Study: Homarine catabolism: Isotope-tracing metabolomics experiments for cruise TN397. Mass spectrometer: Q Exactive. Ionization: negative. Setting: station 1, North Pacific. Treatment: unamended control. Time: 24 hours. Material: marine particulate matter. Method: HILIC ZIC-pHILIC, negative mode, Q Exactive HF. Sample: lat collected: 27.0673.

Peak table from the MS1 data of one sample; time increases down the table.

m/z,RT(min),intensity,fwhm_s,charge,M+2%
147.0668,0.38,4.0e5,12,-,-
171.0669,0.38,4.0e5,25,-,-
96.0556,0.38,3.5e5,10,-,-
138.0664,0.38,3.4e5,24,-,-
108.0556,0.38,3.1e5,9,-,-
134.0714,0.38,2.7e5,10,-,-
173.0826,0.38,2.2e5,12,-,-
137.9397,0.38,1.8e5,22,-,-
107.0370,0.38,1.5e5,11,-,-
152.0457,0.38,1.3e5,8,-,-
174.0666,0.38,1.1e5,8,-,-
94.0035,0.38,1.0e5,10,-,-
204.0885,0.38,9.5e4,8,-,-
165.0774,0.39,1.1e5,18,-,-
95.0603,0.39,9.9e4,8,-,-
80.0242,0.39,8.7e4,8,-,-
96.0444,0.39,8.1e4,14,-,-
196.0625,0.39,7.9e4,5,-,-
176.9970,0.39,7.1e4,8,-,-
171.1383,0.41,8.8e4,29,-,-
165.0404,0.41,5.9e4,5,-,-
123.9553,0.41,5.5e4,5,-,-
61.9982,0.42,1.4e5,22,-,-
93.0277,0.42,8.1e4,8,-,-
67.0289,0.44,3.3e5,10,-,-
108.0192,0.44,2.9e5,8,-,-
144.0559,0.44,2.6e5,12,-,-
123.0666,0.44,1.7e5,9,-,-
161.0825,0.44,1.6e5,11,-,-
79.0290,0.44,1.3e5,10,-,-
190.0729,0.44,1.2e5,14,-,-
213.0888,0.44,1.2e5,12,-,-
137.0459,0.44,9.5e4,8,-,-
122.0713,0.44,9.5e4,20,-,-
68.0242,0.44,9.4e4,10,-,-
135.0302,0.44,9.2e4,18,-,-
151.0617,0.44,8.5e4,11,-,-
199.0735,0.44,7.0e4,6,-,-
117.0447,0.44,6.5e4,7,-,-
146.0715,0.46,2.6e5,12,-,-
160.0621,0.46,1.3e5,11,-,-
92.0324,0.46,1.1e5,10,-,-
133.0591,0.46,1.1e5,39,-,-
140.0456,0.46,9.9e4,18,-,-
142.0401,0.46,9.3e4,23,-,-
112.0393,0.46,6.2e4,10,-,-
61.0176,0.47,3.3e5,6,-,-
61.0016,0.47,2.5e5,8,-,-
93.0447,0.47,8.2e4,19,-,-
96.9409,0.49,1.1e5,35,-,-
61.0271,0.49,1.1e5,11,-,-
176.9320,0.49,9.4e4,25,-,-
228.0696,0.49,8.3e4,19,-,-
115.0291,0.50,9.5e4,24,-,-
139.0505,0.50,6.1e4,6,-,-
300.8659,0.50,5.6e4,6,-,-
114.9352,0.52,8.5e4,41,-,-
97.2064,0.52,7.5e4,36,-,-
112.0141,0.52,6.0e4,12,-,-
115.0026,0.53,9.1e4,13,-,-
117.0910,0.55,7.7e4,51,-,-
95.9750,0.55,5.4e4,12,-,-
61.9982,0.58,1.3e5,7,-,-
61.0042,0.58,1.2e5,24,-,-
100.0029,0.58,5.7e4,6,-,-
117.0447,0.59,8.2e4,24,-,-
150.0301,0.63,6.4e4,8,-,-
97.0031,0.63,5.2e4,8,-,-
293.1765,0.64,7.7e4,19,-,-
93.0003,0.66,5.4e4,6,-,-
149.0460,0.67,2.7e5,8,-,-
177.0776,0.67,2.4e5,17,-,-
173.0461,0.67,1.6e5,16,-,-
120.0192,0.67,1.4e5,9,-,-
61.0360,0.67,1.4e5,31,-,-
164.0822,0.67,1.2e5,21,-,-
216.0889,0.67,1.1e5,31,-,-
135.0303,0.67,1.1e5,12,-,-
61.0269,0.67,1.1e5,8,-,-
201.0779,0.67,1.0e5,6,-,-
235.1212,0.67,9.1e4,25,-,-
129.0547,0.67,9.1e4,17,-,-
93.0192,0.67,9.0e4,7,-,-
204.0887,0.67,8.1e4,10,-,-
112.0394,0.67,7.6e4,9,-,-
79.0290,0.67,7.6e4,8,-,-
143.0352,0.67,5.6e4,6,-,-
91.0390,0.69,5.9e4,19,-,-
94.0368,0.69,5.8e4,9,-,-
203.0933,0.70,8.6e4,8,-,-
176.9970,0.72,8.8e4,22,-,-
174.0666,0.72,7.9e4,12,-,-
128.0344,0.72,5.8e4,24,-,-
227.0051,0.72,5.4e4,5,-,-
99.0440,0.72,4.7e4,5,-,-
206.0464,0.73,6.8e4,6,-,-
101.0345,0.75,6.3e4,14,-,-
239.1399,0.76,7.5e4,17,-,-
116.0343,0.76,6.5e4,14,-,-
61.0269,0.78,1.2e5,8,-,-
137.0459,0.78,8.6e4,23,-,-
188.0936,0.81,1.2e5,23,-,-
191.0933,0.81,1.0e5,28,-,-
210.0784,0.81,9.5e4,29,-,-
156.0559,0.81,9.2e4,43,-,-
158.0715,0.81,8.5e4,22,-,-
121.0590,0.81,8.4e4,17,-,-
115.0502,0.81,7.4e4,8,-,-
155.0354,0.81,6.4e4,28,-,-
215.0095,0.81,6.4e4,9,-,-
169.0512,0.81,5.6e4,11,-,-
61.0021,0.82,1.4e5,5,-,-
142.0401,0.82,8.5e4,22,-,-
96.9084,0.87,2.2e5,13,-,-
61.0272,0.87,1.1e5,12,-,-
140.0456,0.89,9.4e4,21,-,-
151.0617,0.89,9.2e4,36,-,-
127.0503,0.89,9.2e4,67,-,-
110.0237,0.89,6.4e4,10,-,-
134.0714,0.90,2.5e5,15,-,-
97.0087,0.90,2.1e5,16,-,-
174.0779,0.90,1.4e5,55,-,-
148.0621,0.90,1.3e5,5,-,-
95.0603,0.90,1.2e5,46,-,-
123.0189,0.90,1.1e5,11,-,-
213.0889,0.90,1.1e5,11,-,-
188.0574,0.90,1.0e5,24,-,-
138.0300,0.90,9.6e4,7,-,-
79.0289,0.90,9.5e4,7,-,-
84.0272,0.90,8.9e4,26,-,-
94.0035,0.90,7.4e4,9,-,-
358.8412,0.90,6.8e4,13,-,-
119.0352,0.90,6.3e4,7,-,-
80.0242,0.90,6.0e4,10,-,-
115.0058,0.90,5.7e4,6,-,-
293.1760,0.93,6.6e4,7,-,-
222.9698,0.93,5.4e4,5,-,-
249.1787,0.95,5.8e4,9,-,-
211.9115,0.95,5.3e4,6,-,-
91.0390,0.96,5.4e4,8,-,-
213.0891,0.98,9.7e4,9,-,-
129.0547,0.98,7.3e4,23,-,-
188.0934,0.99,6.3e4,9,-,-
61.0271,1.02,1.4e5,6,-,-
96.9413,1.02,1.2e5,47,-,-
107.0240,1.05,3.6e5,26,-,-
61.0045,1.05,1.2e5,12,-,-
79.0290,1.05,9.6e4,18,-,-
140.0455,1.05,8.6e4,7,-,-
122.0713,1.05,7.6e4,40,-,-
61.9981,1.08,1.4e5,65,-,-
136.9517,1.08,7.5e4,29,-,-
336.3275,1.10,7.3e4,40,-,-
174.0665,1.12,6.5e4,14,-,-
112.0393,1.12,6.1e4,8,-,-
84.0443,1.12,5.8e4,5,-,-
119.0353,1.12,5.2e4,5,-,-
135.0667,1.13,2.4e5,12,-,-
108.0386,1.13,1.4e5,9,-,-
213.0889,1.13,1.1e5,7,-,-
202.0730,1.13,1.0e5,17,-,-
196.0624,1.13,6.7e4,19,-,-
137.0459,1.13,6.2e4,5,-,-
201.0889,1.13,5.7e4,7,-,-
134.0588,1.18,6.5e4,6,-,-
201.0778,1.19,9.3e4,31,-,-
139.0503,1.19,6.1e4,8,-,-
61.0270,1.21,1.3e5,41,-,-
133.0590,1.21,8.6e4,16,-,-
61.0431,1.21,7.3e4,4,-,-
61.0095,1.21,5.6e4,9,-,-
123.9563,1.21,4.8e4,8,-,-
176.9970,1.22,7.4e4,15,-,-
85.0396,1.22,7.3e4,15,-,-
128.0343,1.22,5.4e4,7,-,-
239.1399,1.24,7.9e4,20,-,-
351.0451,1.25,3.0e5,7,-,-
61.0359,1.27,1.2e5,30,-,-
365.0608,1.27,1.1e5,8,-,-
379.0765,1.27,8.6e4,7,-,-
101.0345,1.27,6.3e4,10,-,-
204.0888,1.29,6.9e4,13,-,-
183.0671,1.29,6.1e4,7,-,-
93.0192,1.30,5.8e4,11,-,-
301.0483,1.32,3.1e5,7,-,-
315.0642,1.32,2.1e5,7,-,-
349.2025,1.32,1.7e5,20,-,-
309.1711,1.32,1.2e5,7,-,-
239.1286,1.32,1.2e5,8,-,-
227.2017,1.32,7.6e4,19,-,-
287.0326,1.33,1.9e5,5,-,-
82.9598,1.33,8.2e4,118,-,-
151.0617,1.33,7.6e4,13,-,-
237.0356,1.35,3.8e5,6,-,-
210.0592,1.35,2.2e5,15,-,-
228.0697,1.35,6.5e4,13,-,-
84.0443,1.36,6.6e4,22,-,-
317.1760,1.36,4.6e4,9,-,-
199.1699,1.38,3.7e5,8,-,-
185.1541,1.38,1.4e5,8,-,-
97.0086,1.38,9.2e4,12,-,-
335.1867,1.38,9.1e4,17,-,-
333.1712,1.38,8.1e4,8,-,-
251.0512,1.38,7.9e4,5,-,-
336.3277,1.38,6.9e4,14,-,-
269.0236,1.38,6.5e4,5,-,-
134.0589,1.38,5.7e4,14,-,-
171.0092,1.39,1.2e5,5,-,-
139.0168,1.39,1.1e5,4,-,-
329.1280,1.39,9.6e4,5,-,-
115.0026,1.39,7.7e4,30,-,-
179.0708,1.41,2.4e5,5,-,-
401.0883,1.41,8.9e4,5,-,-
80.0242,1.41,5.3e4,7,-,-
162.9817,1.42,2.2e5,5,-,-
214.0803,1.42,1.4e5,24,-,-
140.0456,1.42,7.4e4,11,-,-
138.0300,1.42,7.1e4,10,-,-
204.0885,1.42,5.5e4,5,-,-
61.0360,1.44,1.3e5,15,-,-
148.9517,1.45,1.1e5,7,-,-
79.0290,1.45,9.7e4,16,-,-
225.1134,1.45,7.4e4,5,-,-
203.0933,1.45,5.6e4,7,-,-
116.0342,1.45,4.9e4,5,-,-
173.1177,1.47,1.5e5,6,-,-
347.1868,1.47,8.8e4,14,-,-
313.1449,1.47,8.7e4,8,-,-
115.0502,1.47,6.3e4,17,-,-
119.0353,1.47,4.6e4,9,-,-
173.0049,1.48,2.1e5,8,-,-
213.1495,1.48,6.7e4,6,-,-
99.0440,1.48,5.9e4,20,-,-
199.0431,1.50,2.4e5,6,-,-
199.0972,1.50,1.5e5,6,-,-
221.0818,1.50,7.8e4,5,-,-
68.0242,1.50,7.8e4,30,-,-
239.1399,1.50,6.8e4,50,-,-
85.0395,1.50,6.2e4,7,-,-
96.7125,1.50,5.2e4,27,-,-
129.0147,1.52,1.3e5,6,-,-
331.1917,1.52,7.8e4,10,-,-
155.1069,1.52,6.3e4,6,-,-
123.9549,1.52,4.5e4,6,-,-
177.0914,1.53,2.1e5,6,-,-
96.9086,1.53,1.4e5,11,-,-
363.1815,1.53,6.3e4,16,-,-
283.6377,1.53,4.6e4,5,-,-
97.0087,1.55,9.5e4,6,-,-
329.1761,1.55,8.3e4,16,-,-
159.1019,1.55,7.6e4,5,-,-
101.0345,1.55,4.6e4,16,-,-
100.0029,1.55,4.2e4,11,-,-
173.0224,1.56,2.2e5,5,-,-
61.0273,1.56,1.2e5,7,-,-
90.9702,1.56,4.4e4,5,-,-
179.0343,1.58,1.7e5,6,-,-
419.2079,1.58,1.3e5,8,-,-
135.0442,1.58,8.1e4,5,-,-
61.0015,1.59,3.4e5,20,-,-
172.0621,1.59,3.3e5,5,-,-
162.0779,1.59,2.6e5,5,-,-
133.0398,1.59,2.1e5,6,-,-
123.0666,1.59,2.1e5,4,-,-
190.0728,1.59,2.1e5,5,-,-
119.0241,1.59,2.0e5,5,-,-
164.0823,1.59,1.4e5,5,-,-
151.0618,1.59,1.4e5,4,-,-
120.0192,1.59,1.2e5,9,-,-
152.0458,1.59,1.2e5,3,-,-
225.0891,1.59,9.8e4,6,-,-
139.0504,1.59,8.8e4,24,-,-
176.0823,1.59,8.2e4,13,-,-
146.0544,1.59,6.9e4,11,-,-
117.0447,1.59,6.1e4,5,-,-
112.0142,1.59,5.9e4,8,-,-
146.0463,1.59,5.3e4,18,-,-
163.0757,1.61,8.2e4,15,-,-
131.0434,1.62,5.4e4,7,-,-
159.0067,1.64,2.0e5,7,-,-
185.0817,1.64,1.9e5,7,-,-
214.9684,1.64,1.6e5,5,-,-
214.0805,1.64,1.3e5,10,-,-
291.1605,1.65,2.3e5,8,-,-
165.0403,1.65,1.2e5,7,-,-
165.0186,1.65,1.0e5,8,-,-
242.1762,1.67,2.4e5,8,-,-
157.0098,1.67,2.2e5,6,-,-
235.1212,1.67,8.4e4,85,-,-
107.0491,1.67,7.5e4,13,-,-
206.0466,1.67,5.3e4,14,-,-
158.9109,1.69,1.2e5,8,-,-
151.0392,1.69,1.1e5,17,-,-
85.0395,1.69,6.5e4,15,-,-
210.0783,1.69,6.4e4,19,-,-
158.0716,1.69,6.1e4,9,-,-
155.0706,1.69,4.0e4,7,-,-
160.9107,1.70,1.2e5,6,-,-
289.1447,1.70,1.0e5,9,-,-
209.0818,1.70,9.0e4,9,-,-
96.9413,1.70,8.8e4,64,-,-
421.1720,1.70,8.1e4,7,-,-
136.9516,1.70,5.4e4,10,-,-
171.1019,1.72,2.6e5,12,-,-
185.0272,1.72,1.8e5,8,-,-
145.0862,1.72,1.3e5,7,-,-
173.1177,1.72,9.0e4,5,-,-
119.0492,1.72,7.4e4,7,-,-
241.1083,1.72,6.4e4,7,-,-
153.0913,1.72,6.2e4,13,-,-
93.0276,1.72,5.1e4,8,-,-
94.0368,1.72,4.9e4,18,-,-
329.1244,1.73,1.1e5,8,-,-
225.0768,1.73,8.4e4,10,-,-
166.9566,1.73,6.9e4,10,-,-
125.0710,1.73,5.9e4,7,-,-
112.0394,1.73,5.5e4,7,-,-
127.0755,1.73,4.5e4,6,-,-
129.0295,1.73,4.5e4,8,-,-
115.0139,1.73,4.5e4,10,-,-
112.9845,1.75,2.2e5,6,-,-
300.1818,1.79,1.5e5,8,-,-
76.0028,1.79,1.4e5,10,-,-
169.0511,1.79,6.7e4,15,-,-
152.0344,1.79,6.7e4,8,-,-
154.0865,1.81,1.0e5,44,-,-
213.0892,1.82,9.5e4,5,-,-
223.0971,1.82,7.2e4,10,-,-
93.0447,1.82,6.8e4,12,-,-
196.0624,1.82,6.0e4,14,-,-
146.0544,1.82,5.6e4,9,-,-
201.0769,1.84,9.6e4,7,-,-
224.9847,1.84,9.1e4,6,-,-
160.0835,1.84,8.9e4,6,-,-
255.0873,1.84,6.3e4,6,-,-
176.0824,1.84,5.2e4,8,-,-
116.0343,1.84,5.1e4,5,-,-
211.0973,1.85,1.1e5,8,-,-
375.1301,1.85,8.4e4,11,-,-
165.0913,1.85,5.2e4,8,-,-
199.0066,1.87,1.3e5,5,-,-
179.0379,1.87,1.3e5,5,-,-
93.0002,1.87,6.8e4,19,-,-
137.0235,1.88,2.7e5,5,-,-
84.0443,1.88,8.6e4,11,-,-
99.0076,1.88,6.6e4,8,-,-
129.0547,1.90,1.6e5,16,-,-
180.0330,1.90,8.5e4,5,-,-
96.9087,1.91,1.7e5,9,-,-
163.0393,1.91,1.2e5,7,-,-
287.1291,1.91,1.1e5,8,-,-
97.0086,1.91,1.1e5,15,-,-
183.1020,1.91,9.1e4,21,-,-
238.1276,1.91,5.2e4,7,-,-
80.0106,1.93,1.8e5,41,-,-
305.1245,1.93,1.5e5,7,-,-
112.0505,1.93,8.3e4,9,-,-
166.0616,1.93,6.7e4,9,-,-
115.0503,1.93,5.8e4,27,-,-
80.0242,1.93,5.7e4,28,-,-
157.0114,1.93,5.7e4,5,-,-
171.0115,1.95,3.2e5,6,-,-
174.9370,1.95,4.6e4,9,-,-
138.0187,1.96,2.9e5,10,-,-
61.0025,1.98,1.8e5,9,-,-
215.0927,1.98,9.3e4,10,-,-
241.0720,1.98,7.4e4,6,-,-
94.0368,1.98,6.8e4,15,-,-
169.0863,1.98,5.0e4,8,-,-
115.0291,1.99,1.0e5,16,-,-
176.9970,1.99,7.2e4,16,-,-
170.9962,1.99,7.1e4,59,-,-
146.0462,1.99,6.1e4,13,-,-
93.0447,1.99,5.5e4,13,-,-
101.0345,1.99,5.3e4,22,-,-
159.0669,2.01,3.9e5,12,-,-
186.0779,2.01,3.3e5,10,-,-
177.0776,2.01,2.7e5,10,-,-
149.0460,2.01,2.5e5,10,-,-
131.0704,2.01,2.3e5,6,-,-
134.0714,2.01,2.1e5,32,-,-
95.0603,2.01,1.4e5,10,-,-
214.0802,2.01,1.3e5,33,-,-
123.0189,2.01,8.6e4,24,-,-
225.0892,2.01,7.9e4,27,-,-
143.0353,2.01,7.9e4,7,-,-
176.0572,2.01,7.7e4,6,-,-
228.0696,2.01,7.7e4,13,-,-
164.0459,2.01,7.6e4,25,-,-
151.0617,2.01,6.7e4,18,-,-
187.0732,2.01,6.1e4,10,-,-
219.0524,2.01,6.0e4,6,-,-
162.0665,2.02,2.6e5,9,-,-
144.0558,2.02,2.4e5,9,-,-
198.0781,2.02,1.6e5,10,-,-
158.0464,2.02,1.5e5,10,-,-
190.0730,2.02,1.3e5,9,-,-
216.0888,2.02,1.3e5,7,-,-
184.0623,2.02,1.2e5,12,-,-
202.0731,2.02,1.2e5,9,-,-
